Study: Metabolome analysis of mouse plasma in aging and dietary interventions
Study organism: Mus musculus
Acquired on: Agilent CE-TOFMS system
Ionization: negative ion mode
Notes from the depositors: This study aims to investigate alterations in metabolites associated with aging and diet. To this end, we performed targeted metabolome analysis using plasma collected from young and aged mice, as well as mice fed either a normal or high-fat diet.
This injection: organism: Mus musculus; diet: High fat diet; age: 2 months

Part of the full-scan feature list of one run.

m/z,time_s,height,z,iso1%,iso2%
92.527,420,1.9e3,-,-,-
294.982,421,2.3e3,-,-,-
120.174,422,7.3e3,-,-,-
60.167,422,6.6e3,-,-,-
60.546,422,3.6e3,-,-,-
94.990,422,1.5e3,-,-,-
119.963,423,6.4e3,-,-,-
144.992,423,2.8e3,-,-,-
92.482,423,2.2e3,-,-,-
137.044,423,1.8e3,-,-,-
61.428,423,1.8e3,-,-,-
92.280,424,3.5e3,-,-,-
123.990,424,2.1e3,-,-,-
118.098,424,2.0e3,-,-,-
96.970,426,1.7e3,-,-,-
59.901,427,7.9e3,-,-,-
60.592,427,3.5e3,-,-,-
120.684,427,3.2e3,-,-,-
144.997,427,2.6e3,-,-,-
61.277,427,2.3e3,-,-,-
60.207,428,6.3e3,-,-,-
58.812,428,4.3e3,-,-,-
194.984,428,3.2e3,-,-,-
118.528,428,1.9e3,-,-,-
123.994,428,1.7e3,-,-,-
60.420,430,4.4e3,-,-,-
106.022,430,1.9e3,-,-,-
60.094,430,9.6e3,-,-,-
119.861,430,8.0e3,-,-,-
118.896,430,1.6e3,-,-,-
58.892,431,3.9e3,-,-,-
121.420,431,1.8e3,-,-,-
118.011,431,1.8e3,-,-,-
682.020,431,1.4e3,-,-,-
60.167,432,7.0e3,-,-,-
58.621,432,3.6e3,-,-,-
91.035,432,1.9e3,-,-,-
77.024,432,1.4e3,-,-,-
106.018,434,1.9e3,-,-,-
118.680,434,1.8e3,-,-,-
